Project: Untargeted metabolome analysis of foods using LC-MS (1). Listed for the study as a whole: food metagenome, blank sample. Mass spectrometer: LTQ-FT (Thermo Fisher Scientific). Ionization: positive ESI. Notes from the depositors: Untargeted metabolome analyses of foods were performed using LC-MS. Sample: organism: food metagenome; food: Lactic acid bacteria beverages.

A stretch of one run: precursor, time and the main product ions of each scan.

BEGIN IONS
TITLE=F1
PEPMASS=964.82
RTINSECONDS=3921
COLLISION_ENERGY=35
576.599 70
617.216 21
721.521 15
732.255 11
734.039 18
798.514 100
897.499 50
935.023 18
END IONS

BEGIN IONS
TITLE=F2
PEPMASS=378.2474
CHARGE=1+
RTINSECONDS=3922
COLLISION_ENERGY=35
134.887 9
148.962 7
155.123 10
181.106 12
182.874 7
207.187 8
277.330 10
279.877 7
309.220 12
328.811 20
343.090 45
356.081 14
360.203 31
361.094 100
END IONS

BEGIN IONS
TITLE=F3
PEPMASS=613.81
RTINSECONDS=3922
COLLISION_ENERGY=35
331.017 24
343.196 41
356.362 87
370.206 50
382.073 39
455.654 76
469.319 47
484.838 27
489.125 40
553.038 40
567.626 66
577.769 100
595.414 78
END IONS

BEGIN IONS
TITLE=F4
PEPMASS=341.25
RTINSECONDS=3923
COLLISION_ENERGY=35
149.017 5
297.126 5
323.310 100
END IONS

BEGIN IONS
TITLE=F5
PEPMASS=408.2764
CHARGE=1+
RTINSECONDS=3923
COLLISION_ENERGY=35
134.863 10
195.178 17
253.009 9
264.045 17
265.229 9
269.242 11
285.088 10
319.033 16
323.365 54
337.417 16
341.300 36
372.101 20
390.327 100
391.271 28
END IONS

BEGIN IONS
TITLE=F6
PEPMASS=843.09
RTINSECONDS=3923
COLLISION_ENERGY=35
383.084 27
499.999 52
562.727 32
598.025 50
604.991 48
682.456 57
715.953 59
754.923 55
760.890 100
782.930 47
789.275 63
806.210 53
824.433 66
825.484 50
END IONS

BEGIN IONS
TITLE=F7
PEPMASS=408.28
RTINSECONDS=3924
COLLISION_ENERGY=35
122.998 15
174.914 8
253.026 13
265.212 15
283.308 12
322.376 8
334.248 16
341.168 9
347.235 14
366.660 17
370.300 10
373.137 10
390.399 100
391.277 33
END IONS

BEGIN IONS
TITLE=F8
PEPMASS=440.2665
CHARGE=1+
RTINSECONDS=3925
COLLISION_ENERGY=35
225.176 17
254.180 16
291.975 16
339.374 11
351.405 14
353.369 18
379.450 16
391.418 15
395.037 16
405.113 33
407.241 19
421.486 100
422.198 93
423.244 12
END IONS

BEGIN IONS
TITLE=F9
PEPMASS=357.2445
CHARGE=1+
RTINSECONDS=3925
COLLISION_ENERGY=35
251.228 10
268.889 4
309.269 5
313.187 6
323.224 11
341.187 100
342.144 5
END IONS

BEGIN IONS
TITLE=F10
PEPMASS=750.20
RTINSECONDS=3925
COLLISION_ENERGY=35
367.991 29
410.324 30
488.554 24
518.338 17
545.338 28
589.422 33
590.228 30
648.118 43
661.592 28
691.361 25
696.098 28
738.305 100
END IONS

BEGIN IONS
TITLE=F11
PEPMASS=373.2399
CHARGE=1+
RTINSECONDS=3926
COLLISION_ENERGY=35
203.091 5
243.048 5
276.959 5
279.200 26
281.030 18
284.918 8
291.122 5
310.218 5
327.073 17
332.092 10
337.368 10
355.156 100
356.329 8
357.988 6
END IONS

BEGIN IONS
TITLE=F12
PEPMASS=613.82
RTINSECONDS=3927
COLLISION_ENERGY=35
335.312 91
410.982 16
416.849 39
434.148 35
440.521 60
483.427 32
486.691 92
494.955 78
504.307 44
550.808 24
553.159 41
569.494 28
596.583 49
606.061 100
END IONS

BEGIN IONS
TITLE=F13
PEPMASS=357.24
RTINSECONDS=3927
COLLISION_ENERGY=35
321.359 11
339.255 100
END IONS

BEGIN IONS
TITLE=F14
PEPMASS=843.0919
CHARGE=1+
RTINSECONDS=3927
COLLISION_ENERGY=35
539.939 86
596.262 46
678.457 63
729.057 100
770.905 32
825.598 50
END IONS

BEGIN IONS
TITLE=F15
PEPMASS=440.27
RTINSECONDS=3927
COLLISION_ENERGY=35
171.059 19
203.035 25
253.237 18
297.279 30
343.152 20
346.257 18
350.092 44
387.182 26
389.051 30
390.431 20
403.996 25
404.909 33
421.980 100
422.744 78
END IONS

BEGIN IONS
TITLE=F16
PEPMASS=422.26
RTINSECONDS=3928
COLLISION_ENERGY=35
137.135 14
157.029 12
228.989 13
230.952 12
281.224 15
285.192 26
337.203 56
355.331 13
359.074 12
373.118 25
380.139 15
386.758 100
391.244 15
404.299 60
END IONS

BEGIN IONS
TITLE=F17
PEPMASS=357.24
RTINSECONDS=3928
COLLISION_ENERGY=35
321.262 8
339.290 100
END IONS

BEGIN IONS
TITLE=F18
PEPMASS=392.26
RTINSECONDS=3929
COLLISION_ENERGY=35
149.015 77
149.836 47
166.926 13
279.234 31
280.080 48
307.343 16
325.067 17
334.895 17
343.296 100
346.735 16
357.046 22
361.272 41
374.288 28
375.068 30
END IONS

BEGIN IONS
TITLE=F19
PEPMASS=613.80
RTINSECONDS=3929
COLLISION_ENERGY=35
344.126 10
366.992 10
399.043 8
448.134 9
464.237 17
501.444 8
539.550 9
554.217 9
567.012 8
569.284 11
573.142 10
577.106 14
590.559 16
595.136 100
END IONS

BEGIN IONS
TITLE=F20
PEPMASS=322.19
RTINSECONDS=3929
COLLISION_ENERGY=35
149.148 13
182.831 8
217.990 8
222.092 12
259.029 10
303.896 100
305.125 11
END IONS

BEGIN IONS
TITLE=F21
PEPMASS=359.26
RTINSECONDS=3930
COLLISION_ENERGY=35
251.249 8
306.348 7
323.175 13
341.272 100
END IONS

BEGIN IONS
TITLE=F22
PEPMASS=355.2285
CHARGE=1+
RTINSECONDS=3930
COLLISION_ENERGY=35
321.245 7
339.261 100
END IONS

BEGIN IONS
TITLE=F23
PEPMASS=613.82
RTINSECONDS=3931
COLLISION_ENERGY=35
327.250 41
396.949 57
405.353 32
409.448 34
419.303 39
443.160 36
499.938 49
504.899 35
549.822 27
559.177 54
569.182 33
578.182 100
591.979 31
595.130 52
END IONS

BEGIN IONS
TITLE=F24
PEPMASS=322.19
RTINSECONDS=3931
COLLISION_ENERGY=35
112.927 11
126.899 18
140.910 49
147.052 11
212.192 11
232.130 31
253.148 11
262.235 24
269.723 18
274.068 18
287.152 45
304.362 100
305.207 14
312.780 23
END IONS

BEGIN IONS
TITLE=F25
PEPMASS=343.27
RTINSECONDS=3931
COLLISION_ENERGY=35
325.236 100
END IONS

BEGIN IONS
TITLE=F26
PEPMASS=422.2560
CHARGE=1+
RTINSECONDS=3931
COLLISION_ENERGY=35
181.166 35
241.183 55
265.085 79
267.253 59
279.087 26
285.068 27
337.289 100
355.374 37
358.355 47
372.982 35
386.659 31
387.423 30
390.845 85
404.305 82
END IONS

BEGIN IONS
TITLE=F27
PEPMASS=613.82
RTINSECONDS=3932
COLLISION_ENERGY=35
512.328 100
578.037 25
596.044 37
END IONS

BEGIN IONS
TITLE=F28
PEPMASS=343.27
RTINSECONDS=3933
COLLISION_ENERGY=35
325.202 100
END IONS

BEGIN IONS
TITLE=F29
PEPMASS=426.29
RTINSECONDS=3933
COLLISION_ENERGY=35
149.989 11
212.271 8
245.282 31
288.121 16
299.300 17
339.087 10
366.704 9
368.251 12
381.294 19
391.185 14
404.816 10
405.436 24
408.155 100
408.892 15
END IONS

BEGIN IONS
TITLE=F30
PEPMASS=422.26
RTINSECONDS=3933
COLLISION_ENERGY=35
151.032 12
271.115 11
293.183 11
337.158 100
351.159 25
369.291 60
373.063 34
376.395 18
378.298 16
381.380 14
386.795 69
390.882 13
404.179 48
405.145 46
END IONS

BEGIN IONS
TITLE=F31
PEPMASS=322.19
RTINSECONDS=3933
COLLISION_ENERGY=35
94.880 5
195.137 8
225.742 9
250.130 7
275.939 5
286.157 11
287.052 5
291.328 11
304.022 100
END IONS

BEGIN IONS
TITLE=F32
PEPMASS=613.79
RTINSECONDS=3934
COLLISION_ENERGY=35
243.086 23
307.281 24
323.211 14
358.133 30
377.399 15
387.120 18
430.302 16
448.046 13
467.953 17
577.649 65
586.698 39
595.317 78
596.257 100
604.565 45
END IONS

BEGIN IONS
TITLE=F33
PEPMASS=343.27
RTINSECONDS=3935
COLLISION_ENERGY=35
325.191 100
326.186 5
END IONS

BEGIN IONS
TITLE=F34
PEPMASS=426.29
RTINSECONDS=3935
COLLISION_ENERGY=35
153.162 23
191.984 56
227.202 37
263.882 16
272.963 20
311.126 17
326.990 24
329.251 19
335.326 26
344.964 22
391.203 63
407.135 15
408.151 100
409.503 18
END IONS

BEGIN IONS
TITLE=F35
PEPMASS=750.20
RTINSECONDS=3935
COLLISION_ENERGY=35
387.720 36
547.188 27
595.231 100
END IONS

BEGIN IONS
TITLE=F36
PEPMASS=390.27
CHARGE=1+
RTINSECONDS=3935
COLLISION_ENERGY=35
327.175 5
341.279 100
355.178 50
359.290 6
372.175 19
373.169 18
END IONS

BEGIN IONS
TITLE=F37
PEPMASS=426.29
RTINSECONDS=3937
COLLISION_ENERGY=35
245.301 39
269.310 16
298.151 25
308.310 16
327.339 37
336.285 51
347.837 19
365.438 29
366.167 26
380.033 23
384.874 24
387.133 16
407.794 100
409.457 63
END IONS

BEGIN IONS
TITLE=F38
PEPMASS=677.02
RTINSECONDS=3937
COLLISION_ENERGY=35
323.206 24
363.277 33
392.713 30
409.053 14
499.080 26
533.340 31
557.000 24
559.481 17
580.586 13
602.023 24
602.903 38
631.608 54
658.563 100
659.352 36
END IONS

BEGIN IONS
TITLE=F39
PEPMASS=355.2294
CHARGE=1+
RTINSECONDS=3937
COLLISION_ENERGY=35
199.134 5
211.233 5
227.217 6
259.160 6
313.929 13
327.383 5
331.727 9
337.264 100
END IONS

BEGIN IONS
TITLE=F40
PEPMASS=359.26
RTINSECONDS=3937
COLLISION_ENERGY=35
251.275 6
285.220 4
296.322 4
323.301 10
341.288 100
END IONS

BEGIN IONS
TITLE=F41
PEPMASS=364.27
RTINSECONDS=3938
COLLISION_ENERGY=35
123.156 11
125.135 9
187.070 10
203.068 28
223.162 9
255.027 10
305.229 67
310.845 17
322.960 12
328.350 36
329.169 32
346.224 87
347.215 100
354.858 14
END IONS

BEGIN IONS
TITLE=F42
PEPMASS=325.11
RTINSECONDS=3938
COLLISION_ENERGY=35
268.185 100
269.250 23
307.294 5
END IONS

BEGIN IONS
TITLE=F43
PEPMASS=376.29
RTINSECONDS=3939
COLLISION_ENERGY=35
225.129 14
231.050 20
239.079 12
261.107 18
284.891 11
309.373 14
311.060 14
313.298 14
327.185 100
334.907 13
335.717 18
340.878 34
358.087 40
358.941 61
END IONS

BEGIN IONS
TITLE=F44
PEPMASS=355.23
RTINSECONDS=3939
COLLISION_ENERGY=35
313.878 35
319.283 5
337.184 100
345.679 6
END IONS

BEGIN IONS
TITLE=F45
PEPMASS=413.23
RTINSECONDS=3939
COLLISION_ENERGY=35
243.179 9
255.289 6
265.135 8
270.075 7
285.190 7
297.348 16
313.038 6
319.216 8
325.322 36
339.245 11
353.353 12
367.361 15
377.271 14
395.205 100
END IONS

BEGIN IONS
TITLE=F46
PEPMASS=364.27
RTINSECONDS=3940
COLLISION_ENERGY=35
123.097 17
193.034 8
267.121 5
276.892 9
282.849 17
295.162 9
303.108 6
318.117 16
328.156 13
329.155 24
334.186 16
346.396 100
347.323 48
352.367 8
END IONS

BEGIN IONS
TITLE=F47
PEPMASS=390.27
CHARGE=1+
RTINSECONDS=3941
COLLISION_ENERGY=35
323.215 5
341.282 100
344.231 6
355.237 20
358.980 13
372.324 21
373.269 10
END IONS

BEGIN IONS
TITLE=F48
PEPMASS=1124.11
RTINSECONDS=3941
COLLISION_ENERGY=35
788.179 29
1094.400 22
1102.008 64
1117.135 100
END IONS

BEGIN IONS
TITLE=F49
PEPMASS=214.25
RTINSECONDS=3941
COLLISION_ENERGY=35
84.984 18
172.896 35
186.035 15
196.068 70
197.004 100
END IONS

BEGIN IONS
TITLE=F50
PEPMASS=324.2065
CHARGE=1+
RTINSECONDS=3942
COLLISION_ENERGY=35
162.008 4
230.906 5
267.159 5
269.198 100
271.114 12
281.313 6
288.830 28
307.251 51
END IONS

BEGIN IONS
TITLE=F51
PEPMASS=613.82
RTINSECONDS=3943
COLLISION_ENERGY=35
269.160 29
370.961 22
414.369 26
455.394 20
511.316 52
512.489 33
539.718 30
547.464 45
559.232 19
569.557 41
577.231 22
595.093 24
596.120 100
596.904 28
END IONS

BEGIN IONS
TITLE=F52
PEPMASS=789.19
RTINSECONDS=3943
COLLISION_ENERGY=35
400.389 26
559.607 18
674.856 18
690.124 28
692.450 17
711.498 71
754.203 16
758.075 76
770.521 33
772.238 21
774.798 100
END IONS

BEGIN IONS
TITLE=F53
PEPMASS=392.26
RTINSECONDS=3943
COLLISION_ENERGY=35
142.959 54
149.092 100
150.030 58
151.195 33
167.994 35
182.922 68
279.144 87
279.974 43
343.370 77
344.131 42
354.259 93
356.823 88
374.254 46
374.954 34
END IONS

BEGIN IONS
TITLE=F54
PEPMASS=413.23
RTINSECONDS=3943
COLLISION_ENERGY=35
241.285 17
264.322 12
271.258 17
313.179 10
319.123 17
327.370 42
339.082 20
341.081 15
355.365 14
367.244 30
371.969 15
377.396 14
394.777 26
395.453 100
END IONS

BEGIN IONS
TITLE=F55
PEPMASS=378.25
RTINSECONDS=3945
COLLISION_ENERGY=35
149.101 10
150.982 20
237.147 11
253.030 11
254.973 14
288.952 33
311.317 10
316.942 14
325.029 11
326.717 12
329.132 22
343.250 22
360.130 100
361.182 75
END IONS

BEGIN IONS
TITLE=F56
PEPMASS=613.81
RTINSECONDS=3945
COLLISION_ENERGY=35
245.027 32
353.248 25
415.460 38
490.828 42
497.234 100
555.256 76
595.097 79
END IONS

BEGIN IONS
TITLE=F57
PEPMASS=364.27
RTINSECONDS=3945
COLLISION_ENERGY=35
113.029 15
130.952 19
150.958 6
184.945 18
202.997 11
251.194 14
305.150 39
315.041 29
328.381 16
329.105 20
332.683 17
346.175 43
347.236 100
352.034 6
END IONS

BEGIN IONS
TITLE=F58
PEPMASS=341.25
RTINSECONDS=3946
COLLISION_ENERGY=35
295.126 6
299.372 4
323.253 100
END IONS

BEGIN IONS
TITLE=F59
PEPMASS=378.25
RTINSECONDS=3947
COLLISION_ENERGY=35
126.926 9
137.110 11
143.151 9
163.143 12
173.184 9
183.097 8
247.071 9
287.187 12
290.280 9
321.375 8
325.199 21
342.760 70
360.168 100
361.200 27
END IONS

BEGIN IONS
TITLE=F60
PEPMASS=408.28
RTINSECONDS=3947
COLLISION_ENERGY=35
156.940 23
183.197 17
203.990 14
207.149 13
257.101 13
278.205 22
311.036 29
312.313 28
315.341 39
323.300 57
337.383 25
341.192 50
390.366 100
391.427 65
END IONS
